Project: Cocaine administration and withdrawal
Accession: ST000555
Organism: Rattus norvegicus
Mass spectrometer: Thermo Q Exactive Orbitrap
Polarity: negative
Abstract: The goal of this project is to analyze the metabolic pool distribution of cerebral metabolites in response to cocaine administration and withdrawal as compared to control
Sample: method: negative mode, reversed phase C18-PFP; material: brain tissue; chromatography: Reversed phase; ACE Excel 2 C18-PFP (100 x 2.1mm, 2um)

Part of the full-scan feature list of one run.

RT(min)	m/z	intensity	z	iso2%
5.28	375.2	1.3e4	-	-
5.28	284.3	1.2e4	-	-
5.28	931.2	1.1e4	-	-
5.28	974.0	1.1e4	-	-
5.28	425.4	1.1e4	-	-
5.28	801.2	1.1e4	-	-
5.28	369.2	1.1e4	-	-
5.28	643.5	1.1e4	-	-
5.28	697.1	9.6e3	-	-
5.28	719.3	9.1e3	-	-
5.28	994.8	9.1e3	-	-
5.28	908.7	8.9e3	-	-
5.28	95.0	8.8e3	-	-
5.28	806.6	7.9e3	-	-
5.28	242.3	6.6e3	-	-
5.28	308.2	6.0e3	-	-
5.28	976.4	5.7e3	-	-
5.29	502.6	2.9e4	1	-
5.29	927.5	2.5e4	-	-
5.29	682.3	2.0e4	-	-
5.29	952.2	1.7e4	-	-
5.29	657.2	1.7e4	-	-
5.29	674.6	1.5e4	-	-
5.29	504.2	1.4e4	-	-
5.29	930.1	1.1e4	-	-
5.29	626.5	1.0e4	-	-
5.29	492.2	9.5e3	-	-
5.29	854.3	9.4e3	-	-
5.29	737.1	9.2e3	-	-
5.29	367.2	7.8e3	-	-
5.29	679.5	6.7e3	-	-
5.29	806.1	6.6e3	-	-
5.29	666.8	6.3e3	-	-
5.29	904.7	3.4e4	-	-
5.29	491.3	1.1e4	-	-
5.29	720.5	8.5e3	-	-
5.29	798.6	7.6e3	-	-
5.29	793.0	6.4e3	-	-
5.29	408.3	6.2e3	-	-
5.29	662.7	6.1e3	-	-
